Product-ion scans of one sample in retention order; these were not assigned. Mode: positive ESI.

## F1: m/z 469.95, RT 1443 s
<peak_list>
  <pt mz="439.2384" RelativeIntensity="1.000"/>
  <pt mz="453.2448" RelativeIntensity="0.729"/>
  <pt mz="455.2645" RelativeIntensity="0.719"/>
  <pt mz="439.2443" RelativeIntensity="0.678"/>
  <pt mz="184.0704" RelativeIntensity="0.668"/>
  <pt mz="119.0837" RelativeIntensity="0.649"/>
  <pt mz="465.1972" RelativeIntensity="0.645"/>
  <pt mz="435.2372" RelativeIntensity="0.644"/>
  <pt mz="443.2372" RelativeIntensity="0.642"/>
  <pt mz="119.0868" RelativeIntensity="0.640"/>
</peak_list>

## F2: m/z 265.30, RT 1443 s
<peak_list>
  <pt mz="105.0692" RelativeIntensity="1.000"/>
  <pt mz="119.0837" RelativeIntensity="0.982"/>
  <pt mz="145.1007" RelativeIntensity="0.908"/>
  <pt mz="157.0989" RelativeIntensity="0.870"/>
  <pt mz="131.0855" RelativeIntensity="0.861"/>
  <pt mz="143.0835" RelativeIntensity="0.813"/>
  <pt mz="256.3010" RelativeIntensity="0.747"/>
  <pt mz="105.0663" RelativeIntensity="0.676"/>
  <pt mz="133.0975" RelativeIntensity="0.667"/>
  <pt mz="159.1131" RelativeIntensity="0.620"/>
</peak_list>

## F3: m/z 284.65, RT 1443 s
<peak_list>
  <pt mz="105.0692" RelativeIntensity="1.000"/>
  <pt mz="171.1147" RelativeIntensity="0.940"/>
  <pt mz="143.0835" RelativeIntensity="0.931"/>
  <pt mz="105.0663" RelativeIntensity="0.916"/>
  <pt mz="225.1264" RelativeIntensity="0.889"/>
  <pt mz="242.0551" RelativeIntensity="0.881"/>
  <pt mz="133.0992" RelativeIntensity="0.840"/>
  <pt mz="145.1007" RelativeIntensity="0.802"/>
  <pt mz="270.0514" RelativeIntensity="0.740"/>
  <pt mz="159.1131" RelativeIntensity="0.716"/>
</peak_list>

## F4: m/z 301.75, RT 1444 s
<peak_list>
  <pt mz="133.0992" RelativeIntensity="1.000"/>
  <pt mz="147.1133" RelativeIntensity="0.856"/>
  <pt mz="159.1148" RelativeIntensity="0.774"/>
  <pt mz="145.0990" RelativeIntensity="0.771"/>
  <pt mz="181.1015" RelativeIntensity="0.708"/>
  <pt mz="119.0867" RelativeIntensity="0.702"/>
  <pt mz="157.0989" RelativeIntensity="0.669"/>
  <pt mz="119.0821" RelativeIntensity="0.660"/>
  <pt mz="121.0975" RelativeIntensity="0.651"/>
  <pt mz="105.0663" RelativeIntensity="0.626"/>
</peak_list>

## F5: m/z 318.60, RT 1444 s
<peak_list>
  <pt mz="133.0975" RelativeIntensity="1.000"/>
  <pt mz="119.0837" RelativeIntensity="0.851"/>
  <pt mz="315.1931" RelativeIntensity="0.846"/>
  <pt mz="159.1148" RelativeIntensity="0.780"/>
  <pt mz="145.0973" RelativeIntensity="0.735"/>
  <pt mz="313.1775" RelativeIntensity="0.698"/>
  <pt mz="157.1007" RelativeIntensity="0.683"/>
  <pt mz="169.0987" RelativeIntensity="0.683"/>
  <pt mz="121.0975" RelativeIntensity="0.667"/>
  <pt mz="105.0692" RelativeIntensity="0.662"/>
</peak_list>

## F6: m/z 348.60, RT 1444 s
<peak_list>
  <pt mz="145.0990" RelativeIntensity="1.000"/>
  <pt mz="133.1008" RelativeIntensity="0.997"/>
  <pt mz="119.0821" RelativeIntensity="0.996"/>
  <pt mz="107.0848" RelativeIntensity="0.911"/>
  <pt mz="342.3666" RelativeIntensity="0.896"/>
  <pt mz="342.3744" RelativeIntensity="0.890"/>
  <pt mz="328.3582" RelativeIntensity="0.866"/>
  <pt mz="328.3531" RelativeIntensity="0.782"/>
  <pt mz="159.1131" RelativeIntensity="0.775"/>
  <pt mz="135.0808" RelativeIntensity="0.747"/>
</peak_list>

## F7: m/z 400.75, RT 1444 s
<peak_list>
  <pt mz="377.2633" RelativeIntensity="1.000"/>
  <pt mz="72.0797" RelativeIntensity="0.917"/>
  <pt mz="378.2647" RelativeIntensity="0.345"/>
  <pt mz="377.2360" RelativeIntensity="0.038"/>
  <pt mz="377.2415" RelativeIntensity="0.033"/>
  <pt mz="73.0832" RelativeIntensity="0.030"/>
  <pt mz="379.2674" RelativeIntensity="0.025"/>
  <pt mz="379.2619" RelativeIntensity="0.024"/>
</peak_list>

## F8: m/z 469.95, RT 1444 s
<peak_list>
  <pt mz="109.1005" RelativeIntensity="1.000"/>
  <pt mz="121.1006" RelativeIntensity="0.972"/>
  <pt mz="455.2702" RelativeIntensity="0.947"/>
  <pt mz="145.0973" RelativeIntensity="0.893"/>
  <pt mz="453.2624" RelativeIntensity="0.860"/>
  <pt mz="449.2602" RelativeIntensity="0.851"/>
  <pt mz="465.2635" RelativeIntensity="0.847"/>
  <pt mz="435.2311" RelativeIntensity="0.829"/>
  <pt mz="455.2372" RelativeIntensity="0.820"/>
  <pt mz="133.0992" RelativeIntensity="0.782"/>
</peak_list>

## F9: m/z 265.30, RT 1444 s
<peak_list>
  <pt mz="256.2965" RelativeIntensity="1.000"/>
  <pt mz="105.0678" RelativeIntensity="0.965"/>
  <pt mz="157.0989" RelativeIntensity="0.952"/>
  <pt mz="143.0818" RelativeIntensity="0.894"/>
  <pt mz="131.0839" RelativeIntensity="0.867"/>
  <pt mz="145.0990" RelativeIntensity="0.814"/>
  <pt mz="119.0837" RelativeIntensity="0.801"/>
  <pt mz="171.1165" RelativeIntensity="0.768"/>
  <pt mz="133.1008" RelativeIntensity="0.735"/>
  <pt mz="145.0956" RelativeIntensity="0.678"/>
</peak_list>

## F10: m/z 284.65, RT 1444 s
<peak_list>
  <pt mz="242.0573" RelativeIntensity="1.000"/>
  <pt mz="105.0692" RelativeIntensity="0.842"/>
  <pt mz="119.0821" RelativeIntensity="0.771"/>
  <pt mz="145.0990" RelativeIntensity="0.756"/>
  <pt mz="270.0514" RelativeIntensity="0.715"/>
  <pt mz="119.0852" RelativeIntensity="0.645"/>
  <pt mz="105.0663" RelativeIntensity="0.639"/>
  <pt mz="107.0819" RelativeIntensity="0.627"/>
  <pt mz="135.0760" RelativeIntensity="0.585"/>
  <pt mz="109.0990" RelativeIntensity="0.575"/>
</peak_list>

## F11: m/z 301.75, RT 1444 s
<peak_list>
  <pt mz="105.0678" RelativeIntensity="1.000"/>
  <pt mz="285.1441" RelativeIntensity="0.949"/>
  <pt mz="119.0837" RelativeIntensity="0.940"/>
  <pt mz="145.1007" RelativeIntensity="0.792"/>
  <pt mz="119.0806" RelativeIntensity="0.745"/>
  <pt mz="181.0996" RelativeIntensity="0.742"/>
  <pt mz="157.0989" RelativeIntensity="0.735"/>
  <pt mz="183.1154" RelativeIntensity="0.729"/>
  <pt mz="145.0973" RelativeIntensity="0.727"/>
  <pt mz="143.0835" RelativeIntensity="0.719"/>
</peak_list>

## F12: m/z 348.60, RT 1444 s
<peak_list>
  <pt mz="342.3692" RelativeIntensity="1.000"/>
  <pt mz="342.3744" RelativeIntensity="0.974"/>
  <pt mz="107.0834" RelativeIntensity="0.898"/>
  <pt mz="159.1148" RelativeIntensity="0.805"/>
  <pt mz="121.0991" RelativeIntensity="0.792"/>
  <pt mz="119.0837" RelativeIntensity="0.772"/>
  <pt mz="157.0972" RelativeIntensity="0.745"/>
  <pt mz="109.0990" RelativeIntensity="0.701"/>
  <pt mz="328.3608" RelativeIntensity="0.673"/>
  <pt mz="157.1007" RelativeIntensity="0.672"/>
</peak_list>

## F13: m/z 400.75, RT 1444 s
<peak_list>
  <pt mz="377.2633" RelativeIntensity="1.000"/>
  <pt mz="72.0797" RelativeIntensity="0.988"/>
  <pt mz="378.2647" RelativeIntensity="0.304"/>
  <pt mz="377.2387" RelativeIntensity="0.032"/>
  <pt mz="379.2674" RelativeIntensity="0.030"/>
  <pt mz="73.0832" RelativeIntensity="0.028"/>
  <pt mz="379.2592" RelativeIntensity="0.024"/>
</peak_list>

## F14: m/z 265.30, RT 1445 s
<peak_list>
  <pt mz="105.0692" RelativeIntensity="1.000"/>
  <pt mz="256.2965" RelativeIntensity="0.858"/>
  <pt mz="119.0821" RelativeIntensity="0.798"/>
  <pt mz="145.0990" RelativeIntensity="0.743"/>
  <pt mz="143.0818" RelativeIntensity="0.734"/>
  <pt mz="157.0989" RelativeIntensity="0.700"/>
  <pt mz="131.0839" RelativeIntensity="0.672"/>
  <pt mz="115.0509" RelativeIntensity="0.585"/>
  <pt mz="133.0991" RelativeIntensity="0.585"/>
  <pt mz="157.1024" RelativeIntensity="0.549"/>
</peak_list>

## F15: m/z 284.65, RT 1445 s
<peak_list>
  <pt mz="242.0573" RelativeIntensity="1.000"/>
  <pt mz="105.0678" RelativeIntensity="0.925"/>
  <pt mz="157.0989" RelativeIntensity="0.860"/>
  <pt mz="242.0529" RelativeIntensity="0.859"/>
  <pt mz="270.0514" RelativeIntensity="0.769"/>
  <pt mz="119.0821" RelativeIntensity="0.676"/>
  <pt mz="145.0990" RelativeIntensity="0.637"/>
  <pt mz="161.0919" RelativeIntensity="0.590"/>
  <pt mz="135.0759" RelativeIntensity="0.576"/>
  <pt mz="93.0687" RelativeIntensity="0.560"/>
</peak_list>

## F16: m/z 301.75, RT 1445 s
<peak_list>
  <pt mz="285.1440" RelativeIntensity="1.000"/>
  <pt mz="285.1487" RelativeIntensity="0.892"/>
  <pt mz="119.0821" RelativeIntensity="0.879"/>
  <pt mz="119.0852" RelativeIntensity="0.877"/>
  <pt mz="143.0835" RelativeIntensity="0.833"/>
  <pt mz="133.0991" RelativeIntensity="0.825"/>
  <pt mz="157.1024" RelativeIntensity="0.763"/>
  <pt mz="157.0971" RelativeIntensity="0.726"/>
  <pt mz="145.0973" RelativeIntensity="0.725"/>
  <pt mz="183.1134" RelativeIntensity="0.700"/>
</peak_list>

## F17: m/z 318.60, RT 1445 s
<peak_list>
  <pt mz="157.0989" RelativeIntensity="1.000"/>
  <pt mz="107.0848" RelativeIntensity="0.945"/>
  <pt mz="119.0837" RelativeIntensity="0.767"/>
  <pt mz="133.0975" RelativeIntensity="0.615"/>
  <pt mz="105.0663" RelativeIntensity="0.609"/>
  <pt mz="121.0975" RelativeIntensity="0.579"/>
  <pt mz="315.1956" RelativeIntensity="0.579"/>
  <pt mz="159.1148" RelativeIntensity="0.568"/>
  <pt mz="169.0987" RelativeIntensity="0.562"/>
  <pt mz="185.1327" RelativeIntensity="0.562"/>
</peak_list>

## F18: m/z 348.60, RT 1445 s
<peak_list>
  <pt mz="342.3691" RelativeIntensity="1.000"/>
  <pt mz="119.0837" RelativeIntensity="0.883"/>
  <pt mz="107.0833" RelativeIntensity="0.806"/>
  <pt mz="133.0959" RelativeIntensity="0.719"/>
  <pt mz="157.0989" RelativeIntensity="0.691"/>
  <pt mz="109.1005" RelativeIntensity="0.627"/>
  <pt mz="145.1007" RelativeIntensity="0.626"/>
  <pt mz="107.0877" RelativeIntensity="0.626"/>
  <pt mz="183.1134" RelativeIntensity="0.609"/>
  <pt mz="133.0991" RelativeIntensity="0.589"/>
</peak_list>

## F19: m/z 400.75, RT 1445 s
<peak_list>
  <pt mz="72.0797" RelativeIntensity="1.000"/>
  <pt mz="377.2632" RelativeIntensity="0.899"/>
  <pt mz="378.2646" RelativeIntensity="0.259"/>
  <pt mz="379.2646" RelativeIntensity="0.033"/>
  <pt mz="377.2332" RelativeIntensity="0.029"/>
  <pt mz="73.0832" RelativeIntensity="0.027"/>
  <pt mz="379.2728" RelativeIntensity="0.021"/>
  <pt mz="70.0630" RelativeIntensity="0.020"/>
</peak_list>

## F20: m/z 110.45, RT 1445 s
<peak_list>
  <pt mz="57.9337" RelativeIntensity="1.000"/>
  <pt mz="55.9338" RelativeIntensity="0.904"/>
  <pt mz="58.0641" RelativeIntensity="0.782"/>
  <pt mz="72.9356" RelativeIntensity="0.650"/>
  <pt mz="81.9367" RelativeIntensity="0.627"/>
  <pt mz="71.9284" RelativeIntensity="0.531"/>
  <pt mz="62.9288" RelativeIntensity="0.368"/>
  <pt mz="77.0370" RelativeIntensity="0.341"/>
  <pt mz="59.9285" RelativeIntensity="0.305"/>
  <pt mz="59.0708" RelativeIntensity="0.258"/>
</peak_list>

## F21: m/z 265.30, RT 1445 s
<peak_list>
  <pt mz="143.0818" RelativeIntensity="1.000"/>
  <pt mz="119.0852" RelativeIntensity="0.946"/>
  <pt mz="115.0509" RelativeIntensity="0.934"/>
  <pt mz="105.0678" RelativeIntensity="0.868"/>
  <pt mz="131.0823" RelativeIntensity="0.802"/>
  <pt mz="119.0821" RelativeIntensity="0.786"/>
  <pt mz="157.0971" RelativeIntensity="0.750"/>
  <pt mz="145.1007" RelativeIntensity="0.740"/>
  <pt mz="256.2987" RelativeIntensity="0.684"/>
  <pt mz="256.2942" RelativeIntensity="0.656"/>
</peak_list>

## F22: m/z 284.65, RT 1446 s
<peak_list>
  <pt mz="242.0573" RelativeIntensity="1.000"/>
  <pt mz="119.0852" RelativeIntensity="0.627"/>
  <pt mz="105.0678" RelativeIntensity="0.622"/>
  <pt mz="157.0989" RelativeIntensity="0.607"/>
  <pt mz="145.0956" RelativeIntensity="0.554"/>
  <pt mz="143.0835" RelativeIntensity="0.552"/>
  <pt mz="145.0990" RelativeIntensity="0.549"/>
  <pt mz="107.0848" RelativeIntensity="0.548"/>
  <pt mz="107.0819" RelativeIntensity="0.547"/>
  <pt mz="135.0792" RelativeIntensity="0.528"/>
</peak_list>

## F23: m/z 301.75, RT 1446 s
<peak_list>
  <pt mz="285.1440" RelativeIntensity="1.000"/>
  <pt mz="299.1955" RelativeIntensity="0.805"/>
  <pt mz="157.0989" RelativeIntensity="0.800"/>
  <pt mz="145.0990" RelativeIntensity="0.800"/>
  <pt mz="105.0678" RelativeIntensity="0.737"/>
  <pt mz="285.1535" RelativeIntensity="0.689"/>
  <pt mz="107.0848" RelativeIntensity="0.680"/>
  <pt mz="119.0837" RelativeIntensity="0.672"/>
  <pt mz="133.1008" RelativeIntensity="0.664"/>
  <pt mz="171.1146" RelativeIntensity="0.615"/>
</peak_list>

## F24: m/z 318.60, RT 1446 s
<peak_list>
  <pt mz="267.1684" RelativeIntensity="1.000"/>
  <pt mz="109.1005" RelativeIntensity="0.964"/>
  <pt mz="119.0837" RelativeIntensity="0.959"/>
  <pt mz="145.0973" RelativeIntensity="0.920"/>
  <pt mz="145.1024" RelativeIntensity="0.840"/>
  <pt mz="315.1831" RelativeIntensity="0.828"/>
  <pt mz="183.1134" RelativeIntensity="0.816"/>
  <pt mz="105.0678" RelativeIntensity="0.815"/>
  <pt mz="157.0989" RelativeIntensity="0.782"/>
  <pt mz="159.1166" RelativeIntensity="0.781"/>
</peak_list>

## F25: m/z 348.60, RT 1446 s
<peak_list>
  <pt mz="121.0991" RelativeIntensity="1.000"/>
  <pt mz="133.1008" RelativeIntensity="0.913"/>
  <pt mz="105.0678" RelativeIntensity="0.911"/>
  <pt mz="119.0821" RelativeIntensity="0.889"/>
  <pt mz="157.0989" RelativeIntensity="0.841"/>
  <pt mz="107.0833" RelativeIntensity="0.827"/>
  <pt mz="159.1130" RelativeIntensity="0.776"/>
  <pt mz="342.3717" RelativeIntensity="0.752"/>
  <pt mz="107.0863" RelativeIntensity="0.714"/>
  <pt mz="109.0975" RelativeIntensity="0.691"/>
</peak_list>

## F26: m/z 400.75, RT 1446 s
<peak_list>
  <pt mz="377.2632" RelativeIntensity="1.000"/>
  <pt mz="72.0797" RelativeIntensity="0.910"/>
  <pt mz="378.2673" RelativeIntensity="0.223"/>
  <pt mz="377.2768" RelativeIntensity="0.128"/>
  <pt mz="377.2468" RelativeIntensity="0.125"/>
  <pt mz="377.2414" RelativeIntensity="0.051"/>
  <pt mz="379.2673" RelativeIntensity="0.031"/>
  <pt mz="73.0832" RelativeIntensity="0.030"/>
  <pt mz="379.2728" RelativeIntensity="0.026"/>
  <pt mz="378.2455" RelativeIntensity="0.026"/>
</peak_list>

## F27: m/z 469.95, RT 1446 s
<peak_list>
  <pt mz="175.1081" RelativeIntensity="1.000"/>
  <pt mz="466.3148" RelativeIntensity="0.918"/>
  <pt mz="467.2430" RelativeIntensity="0.887"/>
  <pt mz="466.3209" RelativeIntensity="0.848"/>
  <pt mz="466.3088" RelativeIntensity="0.836"/>
  <pt mz="437.2396" RelativeIntensity="0.792"/>
  <pt mz="437.2308" RelativeIntensity="0.789"/>
  <pt mz="439.2440" RelativeIntensity="0.788"/>
  <pt mz="236.1505" RelativeIntensity="0.781"/>
  <pt mz="451.2471" RelativeIntensity="0.763"/>
</peak_list>

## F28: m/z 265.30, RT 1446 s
<peak_list>
  <pt mz="115.0524" RelativeIntensity="1.000"/>
  <pt mz="145.0989" RelativeIntensity="0.809"/>
  <pt mz="105.0677" RelativeIntensity="0.782"/>
  <pt mz="157.0988" RelativeIntensity="0.735"/>
  <pt mz="256.2986" RelativeIntensity="0.686"/>
  <pt mz="143.0834" RelativeIntensity="0.670"/>
  <pt mz="119.0852" RelativeIntensity="0.654"/>
  <pt mz="119.0821" RelativeIntensity="0.617"/>
  <pt mz="131.0822" RelativeIntensity="0.607"/>
  <pt mz="133.0991" RelativeIntensity="0.583"/>
</peak_list>

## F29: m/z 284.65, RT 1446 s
<peak_list>
  <pt mz="242.0550" RelativeIntensity="1.000"/>
  <pt mz="283.1324" RelativeIntensity="0.847"/>
  <pt mz="105.0692" RelativeIntensity="0.801"/>
  <pt mz="119.0836" RelativeIntensity="0.797"/>
  <pt mz="131.0838" RelativeIntensity="0.779"/>
  <pt mz="105.0663" RelativeIntensity="0.772"/>
  <pt mz="133.0991" RelativeIntensity="0.754"/>
  <pt mz="143.0834" RelativeIntensity="0.700"/>
  <pt mz="107.0819" RelativeIntensity="0.697"/>
  <pt mz="270.0490" RelativeIntensity="0.695"/>
</peak_list>

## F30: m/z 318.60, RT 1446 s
<peak_list>
  <pt mz="159.1148" RelativeIntensity="1.000"/>
  <pt mz="105.0692" RelativeIntensity="0.877"/>
  <pt mz="119.0836" RelativeIntensity="0.823"/>
  <pt mz="145.0989" RelativeIntensity="0.746"/>
  <pt mz="131.0822" RelativeIntensity="0.712"/>
  <pt mz="171.1127" RelativeIntensity="0.708"/>
  <pt mz="133.1007" RelativeIntensity="0.692"/>
  <pt mz="119.0806" RelativeIntensity="0.678"/>
  <pt mz="171.1182" RelativeIntensity="0.671"/>
  <pt mz="121.0990" RelativeIntensity="0.666"/>
</peak_list>

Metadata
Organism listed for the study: Water
Preparation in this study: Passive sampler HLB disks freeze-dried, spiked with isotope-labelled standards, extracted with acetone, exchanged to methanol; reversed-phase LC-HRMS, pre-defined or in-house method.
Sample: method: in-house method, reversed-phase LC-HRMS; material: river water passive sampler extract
